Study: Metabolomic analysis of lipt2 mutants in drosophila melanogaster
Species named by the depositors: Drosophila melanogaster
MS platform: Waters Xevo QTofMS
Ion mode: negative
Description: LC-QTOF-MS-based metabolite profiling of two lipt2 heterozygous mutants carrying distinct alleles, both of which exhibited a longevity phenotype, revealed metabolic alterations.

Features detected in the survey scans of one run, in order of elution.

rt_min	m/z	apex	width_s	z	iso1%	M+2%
0.18	156.993	4.1e1	5	-	-	-
0.18	142.977	2.0e1	8	-	-	-
0.25	112.987	2.1e1	15	-	-	-
0.32	188.013	2.5e1	3	-	-	-
0.33	201.026	5.9e2	6	1	17	-
0.33	283.032	1.1e2	5	1	26	-
0.33	301.005	4.6e1	4	-	-	-
0.35	127.002	1.2e2	6	-	-	-
0.35	478.984	8.9e1	4	-	-	-
0.36	141.017	1.0e3	5	1	6	2
0.36	156.991	1.0e3	5	1	7	9
0.36	336.974	1.2e2	4	-	-	-
0.36	142.975	1.2e2	6	-	-	-
0.36	299.003	1.1e2	8	-	-	-
0.36	238.996	9.9e1	4	-	-	-
0.36	434.950	9.1e1	4	-	-	-
0.36	173.106	8.4e1	6	-	-	-
0.36	352.946	7.8e1	4	-	-	-
0.36	254.970	6.6e1	4	-	-	-
0.36	223.021	5.9e1	4	-	-	-
0.36	480.961	5.5e1	4	-	-	-
0.36	450.926	5.0e1	4	-	-	-
0.36	532.926	4.7e1	4	-	-	-
0.36	382.984	2.6e1	4	-	-	-
0.36	354.947	2.3e1	4	-	-	-
0.37	252.039	9.7e1	4	-	-	-
0.37	418.979	5.3e1	4	-	-	-
0.37	271.084	2.5e1	4	-	-	-
0.39	110.072	4.6e1	3	-	-	-
0.40	154.062	8.0e2	4	1	10	-
0.40	152.083	4.4e2	4	1	9	-
0.40	186.020	7.7e1	2	-	-	-
0.40	106.038	1.7e1	3	-	-	-
0.42	88.041	1.9e2	5	-	-	-
0.42	334.127	8.8e1	2	-	-	-
0.42	127.051	4.5e1	4	-	-	-
0.43	124.007	1.2e3	4	-	-	-
0.43	145.062	5.4e2	5	1	7	-
0.43	104.035	1.3e2	4	-	-	-
0.43	131.044	8.1e1	5	-	-	-
0.43	214.051	7.9e1	5	-	-	-
0.43	126.005	6.8e1	4	-	-	-
0.43	284.099	6.6e1	4	-	-	-
0.43	124.208	2.2e1	4	-	-	-
0.43	102.058	1.8e1	5	-	-	-
0.44	179.056	4.7e2	6	1	9	-
0.44	487.180	1.9e2	4	-	-	-
0.44	101.025	1.2e2	5	-	-	-
0.44	89.025	1.2e2	5	-	-	-
0.44	118.051	1.1e2	4	-	-	-
0.44	304.072	1.0e2	4	-	-	-
0.44	501.115	9.3e1	4	-	-	-
0.44	71.014	8.7e1	6	-	-	-
0.44	239.076	7.8e1	3	-	-	-
0.44	113.025	7.4e1	7	-	-	-
0.44	119.035	7.1e1	7	-	-	-
0.44	143.035	5.3e1	5	-	-	-
0.44	496.176	4.8e1	3	-	-	-
0.44	344.104	3.8e1	5	-	-	-
0.44	151.061	2.3e1	5	-	-	-
0.45	376.102	9.6e2	6	1	17	3
0.45	466.124	7.4e2	4	1	18	10
0.45	718.221	4.4e2	4	1	27	-
0.45	430.158	1.5e2	4	-	-	-
0.45	808.242	1.1e2	3	-	-	-
0.45	402.132	1.1e2	6	-	-	-
0.45	506.156	5.7e1	3	-	-	-
0.45	446.154	5.4e1	4	-	-	-
0.45	753.207	5.2e1	3	-	-	-
0.45	829.277	3.1e1	4	-	-	-
0.45	843.226	3.0e1	3	-	-	-
0.46	401.131	5.9e2	6	1	18	6
0.46	456.174	1.6e2	5	-	-	-
0.46	387.116	1.1e2	6	-	-	-
0.46	164.040	6.8e1	6	-	-	-
0.46	294.119	6.4e1	4	-	-	-
0.46	460.169	4.2e1	4	-	-	-
0.46	798.287	3.6e1	3	-	-	-
0.46	473.168	2.6e1	5	-	-	-
0.46	149.050	1.8e1	6	-	-	-
0.47	114.056	6.0e2	6	1	9	-
0.47	584.195	4.9e1	7	-	-	-
0.49	559.167	6.3e1	5	1	30	-
0.49	297.126	5.0e1	3	-	-	-
0.49	584.202	5.0e1	6	-	-	-
0.49	294.123	4.9e1	6	-	-	-
0.49	649.196	2.9e1	5	-	-	-
0.50	482.130	1.5e2	5	1	15	-
0.50	665.210	5.1e1	7	-	-	-
0.50	226.993	3.2e1	6	-	-	-
0.50	99.008	2.4e1	6	-	-	-
0.50	243.085	2.4e1	9	-	-	-
0.50	328.132	1.8e1	4	-	-	-
0.51	140.012	4.1e2	8	-	-	-
0.52	168.043	1.6e2	8	1	7	-
0.52	116.071	7.0e1	4	1	7	-
0.52	228.066	5.0e1	7	-	-	-
0.54	242.081	2.2e2	8	-	-	-
0.54	78.960	6.3e1	9	-	-	-
0.54	323.079	5.2e1	7	-	-	-
0.59	148.046	8.2e1	4	-	-	-
0.60	156.992	5.1e1	17	-	-	-
0.63	127.002	4.2e1	15	-	-	-
0.64	202.993	2.7e1	6	-	-	-
0.66	141.017	1.2e2	20	-	-	-
0.68	119.033	2.1e1	6	-	-	-
0.70	180.067	2.2e2	6	1	17	-
0.70	124.011	2.7e1	6	-	-	-
0.70	119.038	2.3e1	6	-	-	-
0.71	146.081	2.6e1	6	-	-	-
0.72	217.005	9.3e1	17	-	-	-
0.72	202.986	2.8e1	8	-	-	-
0.79	130.089	1.5e2	8	-	-	-
0.79	119.039	1.9e1	7	-	-	-
0.80	253.072	6.1e2	5	1	9	3
0.80	507.148	1.2e2	4	-	-	-
0.80	78.960	3.0e1	6	-	-	-
0.80	529.134	2.2e1	4	-	-	-
0.81	130.087	1.8e2	8	1	6	-
0.81	96.971	2.1e1	4	-	-	-
0.81	127.006	1.9e1	4	-	-	-
0.84	400.123	6.0e1	4	-	-	-
0.86	146.046	2.1e3	6	1	7	-
0.86	128.036	2.6e2	6	-	-	-
0.86	102.057	8.0e1	6	-	-	-
0.86	146.262	5.5e1	4	-	-	-
0.86	331.052	4.7e1	6	-	-	-
0.87	133.032	4.5e1	7	-	-	-
0.87	315.080	4.4e1	6	-	-	-
0.88	132.031	8.9e2	6	1	7	2
0.88	88.043	5.7e1	7	-	-	-
0.88	333.059	4.8e1	6	1	15	-
0.88	115.005	3.1e1	5	-	-	-
0.88	386.118	2.3e1	7	-	-	-
0.93	258.037	3.8e1	5	-	-	-
0.96	127.000	3.0e1	6	-	-	-
0.96	202.986	2.2e1	4	-	-	-
0.98	156.992	3.5e1	11	-	-	-
1.00	236.081	5.4e1	4	-	-	-
1.01	159.034	1.9e1	8	-	-	-
1.02	195.050	5.2e3	7	-	-	-
1.02	195.298	5.8e2	3	-	-	-
1.02	196.058	4.6e2	8	-	-	-
1.02	391.111	4.3e2	3	-	-	-
1.02	197.057	1.3e2	6	-	-	-
1.02	119.036	2.3e1	10	-	-	-
1.04	293.030	2.7e2	3	-	-	-
1.04	176.937	2.4e2	4	-	-	-
1.04	78.960	1.4e2	4	-	-	-
1.04	292.925	1.3e2	3	-	-	-
1.04	177.043	4.6e1	6	-	-	-
1.04	393.119	1.8e1	5	-	-	-
1.06	96.970	9.3e2	7	-	-	-
1.06	135.030	2.7e1	6	-	-	-
1.06	399.094	2.6e1	7	-	-	-
1.06	165.041	2.4e1	7	-	-	-
1.06	185.020	1.9e1	6	-	-	-
1.07	132.948	1.3e2	7	-	-	-
1.08	70.947	5.3e1	11	-	-	-
1.08	134.943	5.3e1	8	-	-	-
1.08	72.945	4.9e1	11	-	-	-
1.15	259.023	3.3e2	11	1	9	-
1.15	387.078	2.9e1	6	-	-	-
1.15	270.984	2.3e1	4	-	-	-
1.17	173.008	1.5e2	10	-	-	-
1.17	111.009	4.5e1	9	-	-	-
1.17	175.024	3.1e1	7	-	-	-
1.19	226.997	7.1e2	8	1	8	34
1.19	191.019	9.3e1	8	-	-	-
1.19	112.988	4.3e1	8	-	-	-
1.19	142.997	2.8e1	8	-	-	-
1.20	173.010	1.6e2	7	-	-	-
1.20	208.986	8.0e1	8	-	-	-
1.20	119.039	1.9e1	4	-	-	-
1.21	99.009	1.1e2	8	-	-	-
1.26	156.995	2.6e1	6	-	-	-
1.27	272.943	9.9e1	4	-	-	-
1.27	267.073	5.3e1	5	-	-	-
1.27	289.033	3.8e1	3	-	-	-
1.28	80.919	8.1e1	4	-	-	-
1.28	78.920	6.9e1	4	-	-	-
1.28	236.083	5.3e1	4	-	-	-
1.28	287.998	4.6e1	4	-	-	-
1.28	116.894	1.7e1	4	-	-	-
1.29	171.007	7.2e2	5	-	-	-
1.30	193.036	2.4e2	4	-	-	-
1.30	78.960	4.7e1	6	-	-	-
1.30	236.077	4.7e1	7	-	-	-
1.31	103.003	4.1e1	8	-	-	-
1.31	119.035	2.8e1	18	1	11	-
1.35	202.986	2.8e1	11	-	-	-
1.35	152.994	1.9e1	5	-	-	-
1.41	89.025	1.2e2	6	-	-	-
1.41	112.987	1.8e1	12	-	-	-
1.47	179.056	2.0e1	5	-	-	-
1.48	184.003	2.4e1	5	-	-	-
1.50	217.004	7.8e1	25	-	-	-
1.50	156.993	4.3e1	20	-	-	-
1.54	259.023	3.3e1	8	-	-	-
1.57	174.099	6.2e2	5	-	-	-
1.57	118.920	5.3e1	6	-	-	-
1.57	173.097	5.3e1	5	-	-	-
1.58	164.072	8.6e1	5	-	-	-
1.58	173.102	4.1e1	6	-	-	-
1.66	119.034	2.9e1	15	-	-	-
1.69	142.975	1.7e1	24	-	-	-
1.76	142.978	1.7e1	11	-	-	-
1.78	118.918	2.1e1	5	-	-	-
1.82	156.990	4.6e1	47	-	-	-
1.90	217.004	8.7e1	67	-	-	-
1.92	202.990	4.6e1	8	-	-	-
1.95	112.986	2.0e1	27	-	-	-
1.98	118.920	2.0e1	26	-	-	-
2.02	127.002	5.4e1	53	-	-	-
2.14	112.990	1.8e1	6	-	-	-
2.17	119.034	2.3e1	13	-	-	-
2.21	112.987	1.8e1	14	-	-	-
2.37	87.009	6.4e1	6	-	-	-
2.38	328.057	2.0e1	9	-	-	-
2.39	306.077	2.3e2	8	-	-	-
2.39	119.038	2.0e1	6	-	-	-
2.40	328.061	2.3e1	5	-	-	-
2.44	156.990	3.5e1	5	-	-	-
2.44	308.078	2.0e1	6	-	-	-
2.44	354.061	1.9e1	8	-	-	-
2.51	119.034	2.3e1	15	-	-	-
2.67	240.972	2.0e1	6	-	-	-
2.73	142.977	1.7e1	9	-	-	-
2.77	202.989	2.7e1	15	-	-	-
2.79	147.066	5.0e2	6	1	8	1
2.84	127.001	4.8e1	46	-	-	-
2.89	144.047	1.9e1	6	-	-	-
2.98	202.986	3.0e1	20	-	-	-
3.05	421.074	2.4e1	6	1	17	-
3.09	112.985	2.2e1	17	-	-	-
3.15	142.975	1.9e1	10	-	-	-
3.17	260.036	2.1e1	8	1	29	-
3.25	127.001	5.8e1	23	-	-	-
3.30	112.988	1.7e1	9	-	-	-
3.32	202.989	3.4e1	11	-	-	-
3.37	234.064	8.4e1	6	-	-	-
3.39	234.061	8.9e1	8	-	-	-
3.42	117.019	7.2e2	5	1	5	-
3.42	73.030	1.0e2	4	-	-	-
3.43	99.008	2.4e1	6	-	-	-
3.52	142.974	1.9e1	15	-	-	-
3.58	112.986	2.8e1	27	-	-	-
3.63	142.019	1.7e1	10	-	-	-
3.64	347.040	6.5e1	5	1	19	-
3.67	137.024	3.0e1	5	-	-	-
3.78	192.067	2.0e2	6	1	15	-
3.78	194.082	4.4e1	6	-	-	-
3.87	127.002	6.0e1	42	-	-	-
3.87	206.033	2.2e1	4	-	-	-
3.91	202.988	3.9e1	32	-	-	-
3.93	112.983	2.3e1	9	-	-	-
4.01	202.987	3.5e1	6	-	-	-
4.08	662.100	6.0e2	3	1	27	8
4.08	115.003	2.0e2	6	1	6	-
4.08	540.053	1.6e2	4	1	18	-
4.09	133.013	1.2e3	6	-	-	-
4.16	356.134	4.2e1	7	-	-	-
4.16	142.974	1.7e1	7	-	-	-
4.27	147.030	3.0e1	5	-	-	-
4.48	202.986	3.5e1	3	-	-	-
4.50	112.985	3.9e2	5	-	-	-
4.50	68.995	6.3e1	6	-	-	-
4.57	119.034	3.2e1	25	-	-	-
4.58	202.988	3.3e1	6	-	-	-
4.69	88.040	3.0e1	5	-	-	-
4.70	174.039	2.4e3	4	1	8	1
4.70	114.019	9.7e1	4	-	-	-
4.70	130.050	6.1e1	4	1	13	-
4.71	115.003	2.3e1	4	-	-	-
4.73	156.993	4.3e1	6	-	-	-
4.77	142.975	2.1e1	6	-	-	-
4.83	202.986	3.9e1	17	-	-	-
4.89	190.048	7.7e1	6	-	-	-
4.89	119.035	3.5e1	29	-	-	-
4.90	145.014	3.8e2	4	1	7	-
4.90	101.024	1.8e2	4	-	-	-
4.90	190.052	5.4e1	4	-	-	-
4.90	71.013	3.6e1	4	-	-	-
4.91	115.003	3.2e2	4	1	5	-
4.91	188.057	1.9e2	4	-	-	-
4.91	117.017	5.6e1	5	-	-	-
4.92	172.835	1.9e1	7	-	-	-
4.92	168.838	1.7e1	6	-	-	-
4.93	170.831	2.4e1	7	-	-	-
4.98	219.105	2.5e1	4	-	-	-
4.99	142.974	2.3e1	11	-	-	-
5.04	127.001	6.8e1	94	-	-	-
5.04	156.990	6.3e1	58	-	-	-
5.07	112.983	3.1e1	7	-	-	-
5.11	170.835	2.4e1	4	-	-	-
5.11	172.828	2.2e1	4	-	-	-
5.11	168.838	2.1e1	6	-	-	-
5.12	96.960	1.6e2	6	-	-	-
5.14	184.984	9.4e1	6	-	-	-
5.17	112.987	2.1e1	11	-	-	-
5.32	611.146	4.6e2	6	1	23	-
5.34	207.009	2.4e1	6	-	-	-
5.34	191.016	2.2e1	10	-	-	-
5.35	135.029	7.8e1	6	-	-	-
5.35	207.014	3.3e1	6	-	-	-
5.36	338.988	9.4e1	10	-	-	-
5.39	142.975	1.8e1	34	-	-	-
5.40	202.986	3.0e1	5	-	-	-
5.45	688.058	1.6e2	4	-	-	-
5.45	343.522	3.4e1	4	-	-	-
5.46	710.040	1.7e1	4	-	-	-
5.47	190.048	1.7e1	4	-	-	-
5.52	350.047	4.5e1	8	1	31	-
5.60	156.991	5.9e1	13	-	-	-
5.60	202.984	3.9e1	7	-	-	-
5.61	112.985	2.6e1	25	-	-	-
5.68	240.969	1.7e1	3	-	-	-
5.69	191.017	2.2e3	4	-	-	-
5.69	111.007	3.1e2	5	1	5	-
5.69	193.024	4.8e1	4	-	-	-
5.69	87.007	2.8e1	4	-	-	-
5.69	288.988	2.6e1	8	-	-	-
5.69	129.018	2.5e1	5	-	-	-
5.70	565.046	3.1e2	6	1	23	-
5.71	587.025	2.6e1	8	-	-	-
5.74	166.973	6.1e1	5	-	-	-
5.74	78.958	4.2e1	4	-	-	-
5.81	628.061	2.6e1	4	-	-	-
5.82	606.076	3.9e2	4	1	18	6
5.88	604.072	3.3e1	3	-	-	-
5.91	142.971	1.9e1	11	-	-	-
5.98	142.976	2.1e1	11	-	-	-
6.01	156.989	7.4e1	79	-	-	-
6.03	202.986	4.3e1	27	-	-	-
6.05	217.003	1.3e2	160	-	-	-
6.20	129.017	2.9e1	5	-	-	-
6.22	142.018	1.7e1	10	-	-	-
6.29	742.073	3.3e1	3	-	-	-
6.30	202.986	4.3e1	3	-	-	-
6.43	127.000	7.8e1	63	1	5	-
6.53	142.976	3.0e1	6	-	-	-
6.54	112.985	3.8e1	75	-	-	-
6.62	119.034	3.5e1	25	-	-	-
6.64	154.085	1.8e1	10	-	-	-
6.72	202.986	4.9e1	34	-	-	-
6.82	426.021	1.1e2	4	-	-	-
6.83	156.990	6.6e1	14	-	-	-
6.83	142.974	2.3e1	17	-	-	-
6.86	154.088	1.9e1	15	-	-	-
6.96	119.034	3.8e1	21	-	-	-
6.96	142.018	1.8e1	5	-	-	-
6.99	156.992	5.9e1	4	-	-	-
7.03	217.005	1.2e2	6	-	-	-
7.14	142.021	1.8e1	27	-	-	-
7.18	142.974	2.2e1	5	-	-	-
7.43	142.975	2.5e1	22	-	-	-
7.50	480.596	2.0e1	4	-	-	-
7.56	155.070	3.4e1	14	-	-	-
7.58	464.094	5.0e1	5	-	-	-
7.80	202.988	4.8e1	59	-	-	-
7.80	119.035	4.3e1	60	-	-	-
7.80	244.154	2.2e1	20	-	-	-
7.81	142.977	2.1e1	7	-	-	-
7.83	156.990	7.7e1	72	-	-	-
7.85	111.083	1.9e1	13	-	-	-
7.86	119.036	3.8e1	24	-	-	-
7.86	173.084	2.1e1	5	-	-	-
7.90	155.071	5.5e1	23	-	-	-
8.02	112.983	3.0e1	8	-	-	-
8.04	127.001	9.5e1	110	1	11	-
8.05	142.023	1.9e1	6	-	-	-
8.11	112.986	3.9e1	89	-	-	-
8.14	157.086	7.8e1	17	-	-	-
8.15	202.987	4.2e1	22	-	-	-
8.16	202.986	4.5e1	6	-	-	-
8.16	579.026	3.2e1	6	-	-	-
8.26	156.990	7.7e1	39	1	9	-
8.29	129.056	1.8e1	5	-	-	-
8.39	238.892	1.7e2	3	-	-	-
8.40	482.960	7.5e1	10	-	-	-
8.40	142.019	1.7e1	25	-	-	-
8.42	170.084	1.7e1	13	-	-	-
8.48	521.985	1.4e2	5	-	-	-
8.53	112.985	3.7e1	22	-	-	-
8.58	157.085	1.7e1	8	-	-	-
8.62	217.002	1.2e2	24	-	-	-
8.72	142.976	2.6e1	5	-	-	-
8.74	141.016	2.7e2	248	-	-	-
8.77	202.987	4.7e1	15	-	-	-
8.84	543.942	7.5e1	3	-	-	-
8.84	603.959	6.0e1	14	-	-	-
8.84	313.215	5.6e1	6	-	-	-
8.86	505.987	4.6e3	8	1	15	5
8.86	506.382	2.2e2	6	-	-	-
8.86	426.022	1.5e2	8	-	-	-
8.89	524.957	4.2e1	6	-	-	-
8.91	527.971	1.7e2	12	1	17	8
8.91	543.949	8.8e1	5	-	-	-
8.91	191.020	4.9e1	12	-	-	-
8.98	558.895	2.2e1	8	-	-	-
